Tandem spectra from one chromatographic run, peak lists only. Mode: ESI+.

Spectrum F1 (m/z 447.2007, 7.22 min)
moz = [93.070, 95.049, 95.086, 105.070, 107.086, 109.065, 109.101, 119.086, 121.101, 131.086, 133.101, 135.081, 145.102, 149.096, 161.096, 173.096, 185.133, 203.107, 209.133, 211.112, 213.127, 215.107, 267.139, 281.152, 291.137, 309.149, 323.165, 341.174, 355.190, 365.174, 369.170, 383.185, 411.173, 411.220, 429.189, 447.207]
rel_int = [65, 65, 82, 56, 64, 72, 58, 83, 70, 67, 67, 65, 73, 58, 67, 68, 65, 56, 55, 54, 55, 54, 55, 60, 57, 61, 61, 57, 78, 58, 80, 111, 123, 74, 88, 999]

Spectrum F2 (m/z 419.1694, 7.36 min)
moz = [105.070, 107.086, 109.065, 119.086, 131.085, 133.101, 135.081, 147.080, 157.101, 159.117, 171.117, 173.096, 197.133, 201.091, 211.148, 213.128, 225.128, 255.139, 267.138, 281.154, 285.148, 295.169, 309.148, 313.181, 337.181, 341.176, 355.152, 355.191, 373.164, 373.204, 375.177, 383.186, 387.142, 401.147, 401.199, 419.168]
rel_int = [66, 84, 92, 83, 60, 63, 81, 63, 58, 60, 75, 65, 59, 69, 61, 59, 66, 73, 73, 61, 58, 82, 92, 67, 73, 85, 62, 119, 79, 105, 72, 110, 75, 100, 155, 999]

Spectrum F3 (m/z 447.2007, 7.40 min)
moz = [93.070, 95.049, 95.086, 99.044, 105.070, 107.085, 109.102, 119.086, 121.065, 121.101, 131.086, 133.102, 135.080, 145.101, 147.080, 151.075, 159.080, 161.096, 171.117, 173.096, 173.133, 199.111, 203.107, 225.128, 295.170, 309.186, 337.180, 351.159, 355.191, 369.169, 383.185, 411.180, 415.177, 429.182, 429.231, 447.205]
rel_int = [66, 51, 77, 56, 54, 74, 59, 83, 49, 52, 66, 58, 53, 55, 50, 58, 60, 59, 61, 50, 56, 49, 52, 65, 53, 49, 53, 55, 54, 50, 85, 73, 66, 119, 102, 999]

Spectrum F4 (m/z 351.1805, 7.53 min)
moz = [95.086, 107.086, 119.086, 121.101, 133.101, 145.101, 157.101, 159.117, 171.117, 173.097, 173.132, 185.133, 187.112, 189.091, 189.127, 199.112, 199.149, 203.107, 213.127, 217.123, 227.143, 231.101, 231.138, 241.159, 245.118, 245.154, 259.170, 269.154, 273.148, 287.164, 291.160, 305.175, 315.159, 333.170, 334.172, 351.184]
rel_int = [294, 446, 385, 286, 365, 404, 340, 522, 388, 299, 329, 434, 322, 290, 245, 284, 263, 337, 360, 293, 317, 245, 317, 391, 244, 477, 495, 567, 486, 921, 242, 565, 757, 999, 261, 752]

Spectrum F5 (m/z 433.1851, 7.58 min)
moz = [81.070, 93.070, 95.049, 105.070, 107.085, 109.065, 119.085, 123.080, 133.101, 145.101, 149.096, 157.101, 159.117, 175.112, 183.117, 185.133, 187.112, 195.116, 199.111, 209.132, 229.122, 265.160, 281.153, 295.168, 309.184, 327.195, 351.194, 355.190, 369.205, 387.178, 389.192, 397.200, 401.154, 415.171, 415.219, 433.182]
rel_int = [58, 51, 47, 51, 76, 60, 80, 66, 66, 66, 49, 47, 47, 48, 54, 51, 54, 62, 58, 76, 47, 49, 65, 48, 54, 46, 56, 77, 68, 46, 53, 64, 101, 84, 107, 999]

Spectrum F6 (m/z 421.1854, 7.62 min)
moz = [81.070, 95.086, 107.086, 109.065, 119.086, 133.101, 145.102, 157.101, 159.117, 173.097, 177.091, 183.117, 187.112, 189.092, 201.091, 203.107, 215.106, 229.122, 241.123, 283.169, 297.149, 297.185, 311.165, 325.180, 329.175, 343.154, 343.191, 357.169, 357.208, 377.157, 385.163, 385.202, 389.160, 403.168, 403.220, 421.181]
rel_int = [87, 94, 128, 109, 143, 133, 111, 89, 98, 95, 89, 85, 99, 107, 89, 85, 88, 91, 86, 91, 102, 95, 109, 111, 101, 100, 94, 158, 92, 114, 100, 113, 91, 174, 161, 999]

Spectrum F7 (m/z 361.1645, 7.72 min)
moz = [95.086, 107.086, 121.101, 123.081, 133.101, 157.101, 159.117, 161.096, 171.117, 173.096, 183.117, 185.132, 197.133, 199.112, 209.132, 211.149, 223.148, 227.143, 241.122, 255.140, 269.154, 273.149, 283.133, 283.170, 297.149, 297.185, 301.144, 301.181, 315.158, 315.196, 317.173, 325.143, 325.180, 343.154, 343.191, 361.163]
rel_int = [57, 82, 55, 61, 54, 64, 60, 68, 82, 66, 64, 59, 59, 72, 80, 61, 70, 67, 82, 85, 97, 56, 98, 64, 113, 107, 79, 58, 116, 77, 57, 98, 62, 199, 138, 999]

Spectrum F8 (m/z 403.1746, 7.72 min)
moz = [93.070, 105.070, 107.086, 109.065, 119.085, 121.065, 121.101, 133.101, 135.081, 145.101, 147.081, 147.117, 157.100, 159.081, 171.117, 173.096, 183.117, 187.113, 209.133, 211.149, 251.143, 297.151, 297.186, 311.165, 325.181, 339.160, 339.196, 343.191, 357.168, 357.207, 359.183, 367.153, 367.192, 385.156, 385.206, 403.173]
rel_int = [40, 43, 48, 34, 35, 33, 40, 63, 36, 45, 40, 37, 35, 41, 35, 47, 39, 35, 39, 38, 40, 33, 43, 39, 43, 41, 83, 34, 79, 55, 58, 40, 55, 71, 110, 999]

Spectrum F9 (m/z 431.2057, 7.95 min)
moz = [93.070, 95.086, 105.070, 107.086, 109.065, 119.085, 121.065, 121.101, 123.080, 131.086, 133.102, 135.081, 145.102, 147.081, 147.117, 157.101, 159.117, 161.096, 175.112, 177.091, 207.118, 213.128, 253.159, 293.154, 321.185, 325.181, 367.190, 367.231, 369.206, 371.186, 385.200, 390.160, 395.186, 395.228, 413.194, 413.241]
rel_int = [424, 508, 431, 602, 364, 754, 388, 582, 465, 453, 615, 423, 541, 535, 394, 520, 457, 556, 460, 450, 370, 417, 338, 406, 337, 350, 674, 336, 360, 442, 845, 462, 556, 422, 999, 367]

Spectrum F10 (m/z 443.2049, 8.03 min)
moz = [83.049, 93.070, 95.049, 95.086, 105.070, 107.086, 109.101, 119.086, 123.080, 133.101, 135.081, 137.096, 145.101, 147.117, 157.101, 159.081, 159.116, 161.096, 171.117, 173.096, 173.132, 183.118, 187.113, 195.116, 201.128, 203.107, 235.149, 309.182, 379.228, 397.125, 399.219, 402.198, 408.211, 425.117, 425.196, 443.209]
rel_int = [50, 72, 61, 49, 80, 78, 48, 84, 49, 67, 70, 52, 60, 49, 63, 60, 68, 63, 59, 61, 48, 58, 56, 49, 55, 54, 50, 47, 70, 67, 50, 63, 61, 55, 108, 999]

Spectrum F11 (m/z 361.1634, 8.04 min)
moz = [81.070, 107.085, 109.101, 133.101, 135.080, 145.101, 157.101, 159.117, 171.117, 173.096, 183.117, 185.132, 187.112, 195.117, 203.107, 209.133, 213.128, 223.148, 237.127, 241.123, 255.139, 255.174, 269.153, 283.133, 283.169, 297.148, 297.185, 301.144, 301.180, 315.159, 315.196, 325.143, 325.180, 343.152, 343.191, 361.162]
rel_int = [35, 37, 38, 35, 33, 42, 59, 41, 46, 35, 38, 36, 34, 35, 35, 49, 40, 41, 36, 36, 49, 37, 46, 52, 47, 57, 76, 36, 33, 82, 50, 45, 42, 78, 103, 999]

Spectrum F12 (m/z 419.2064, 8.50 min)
moz = [81.070, 95.085, 105.070, 107.086, 109.065, 109.102, 119.086, 121.101, 131.086, 133.101, 147.080, 147.117, 157.101, 171.117, 173.096, 177.092, 187.112, 211.112, 211.149, 213.127, 227.143, 253.158, 295.170, 301.899, 309.183, 337.180, 339.196, 355.190, 355.228, 373.202, 383.185, 383.225, 387.179, 401.193, 401.238, 419.210]
rel_int = [100, 101, 95, 156, 108, 94, 133, 127, 88, 156, 88, 84, 133, 109, 107, 84, 113, 89, 82, 82, 95, 89, 79, 82, 97, 87, 79, 98, 88, 97, 124, 90, 100, 249, 96, 999]

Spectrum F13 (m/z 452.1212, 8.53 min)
moz = [138.128, 288.232, 290.248, 324.210, 371.183, 389.195, 403.173, 411.175, 416.143, 417.188, 435.197, 452.121]
rel_int = [999, 80, 278, 48, 21, 23, 20, 47, 53, 26, 28, 914]

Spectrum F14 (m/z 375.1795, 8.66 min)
moz = [95.085, 107.086, 119.085, 133.101, 135.080, 143.086, 145.101, 157.101, 159.081, 159.117, 171.117, 173.133, 185.096, 189.091, 199.111, 209.132, 223.112, 229.123, 235.131, 241.159, 255.138, 297.150, 297.183, 311.165, 311.199, 315.194, 329.175, 329.211, 331.189, 331.225, 339.158, 339.198, 343.153, 357.167, 357.207, 375.178]
rel_int = [61, 76, 70, 59, 94, 54, 56, 78, 52, 70, 78, 53, 57, 57, 63, 75, 61, 57, 133, 56, 71, 76, 53, 103, 70, 62, 96, 62, 57, 56, 83, 106, 76, 149, 118, 999]

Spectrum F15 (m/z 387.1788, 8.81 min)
moz = [81.070, 87.044, 93.070, 95.086, 107.086, 119.086, 131.086, 133.101, 145.101, 149.096, 157.102, 159.080, 159.117, 171.117, 173.096, 183.117, 207.101, 208.106, 211.112, 221.133, 267.136, 281.154, 284.259, 309.184, 323.165, 323.200, 327.158, 327.195, 341.174, 341.212, 343.189, 351.196, 355.154, 369.169, 369.208, 387.178]
rel_int = [43, 45, 52, 56, 43, 54, 49, 52, 68, 42, 52, 47, 45, 44, 41, 41, 49, 57, 47, 41, 41, 46, 57, 43, 42, 44, 51, 53, 48, 75, 56, 53, 57, 85, 111, 999]

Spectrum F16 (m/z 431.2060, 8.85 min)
moz = [81.070, 83.049, 93.070, 95.085, 105.070, 107.086, 109.101, 119.086, 133.101, 135.080, 135.117, 143.085, 145.101, 149.096, 157.101, 159.117, 161.096, 175.113, 177.091, 185.133, 187.110, 209.134, 223.149, 229.123, 237.164, 257.155, 283.170, 295.169, 353.176, 367.229, 385.198, 390.169, 395.223, 399.179, 413.234, 431.203]
rel_int = [81, 66, 107, 135, 67, 147, 73, 79, 87, 81, 64, 87, 87, 63, 100, 128, 126, 70, 66, 130, 74, 62, 68, 64, 68, 80, 63, 71, 76, 91, 74, 63, 90, 102, 143, 999]

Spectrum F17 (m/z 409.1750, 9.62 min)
moz = [93.070, 95.086, 107.086, 109.065, 109.101, 119.086, 121.101, 123.081, 123.117, 125.060, 133.101, 135.080, 137.096, 145.101, 147.117, 157.101, 159.118, 161.096, 169.101, 171.118, 173.132, 183.117, 185.097, 185.133, 187.113, 195.118, 201.128, 203.144, 210.185, 239.144, 243.138, 281.156, 368.193, 373.199, 392.216, 409.177]
rel_int = [139, 197, 201, 148, 206, 184, 200, 280, 104, 102, 194, 121, 110, 119, 148, 146, 135, 168, 120, 101, 95, 126, 108, 96, 97, 114, 116, 107, 101, 90, 103, 101, 104, 120, 125, 999]

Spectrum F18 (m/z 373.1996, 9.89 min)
moz = [81.070, 93.070, 95.086, 107.085, 109.101, 119.085, 121.101, 123.080, 133.101, 135.080, 145.101, 147.117, 151.112, 157.101, 159.117, 163.112, 171.116, 173.133, 183.117, 197.132, 209.133, 211.112, 225.127, 225.163, 239.144, 267.175, 309.186, 313.180, 327.197, 327.231, 329.210, 337.254, 341.172, 355.190, 355.227, 373.199]
rel_int = [75, 95, 118, 161, 95, 95, 134, 78, 77, 104, 93, 62, 68, 80, 90, 72, 71, 79, 84, 62, 62, 78, 82, 73, 73, 62, 74, 84, 193, 65, 64, 152, 95, 129, 141, 999]

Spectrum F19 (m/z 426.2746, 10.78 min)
moz = [81.070, 83.086, 95.086, 107.086, 121.065, 121.101, 126.091, 234.147, 236.162, 250.178, 284.139, 298.152, 385.179, 385.234, 390.298, 426.275]
rel_int = [9, 6, 8, 7, 6, 8, 9, 28, 196, 17, 92, 6, 8, 8, 296, 999]

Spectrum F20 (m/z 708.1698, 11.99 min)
moz = [91.057, 145.847, 258.955, 563.416, 602.925, 691.014, 708.169]
rel_int = [60, 63, 64, 77, 76, 72, 999]

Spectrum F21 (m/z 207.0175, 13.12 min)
moz = [115.964, 116.972, 133.975, 156.991, 165.991, 184.002, 207.018]
rel_int = [999, 75, 435, 117, 80, 137, 23]

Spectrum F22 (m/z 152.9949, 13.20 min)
moz = [79.997, 88.004, 88.023, 88.952, 89.002, 97.010, 98.007, 100.014, 101.011, 102.022, 106.963, 107.013, 109.019, 110.016, 111.020, 111.968, 112.018, 115.964, 117.959, 118.967, 121.023, 127.990, 129.979, 130.017, 133.975, 135.970, 140.975, 152.995]
rel_int = [72, 175, 32, 179, 999, 88, 530, 343, 132, 21, 53, 21, 66, 22, 43, 806, 431, 61, 264, 51, 22, 22, 416, 42, 42, 163, 125, 59]

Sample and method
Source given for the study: environmental samples
Instrument: Q Exactive
Method: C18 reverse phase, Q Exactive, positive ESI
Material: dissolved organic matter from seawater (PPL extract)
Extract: solid phase extraction (PPL), methanol
Study: Lab ETNP 2017 and 2018
Tags: DOM, marine metabolomes
Repository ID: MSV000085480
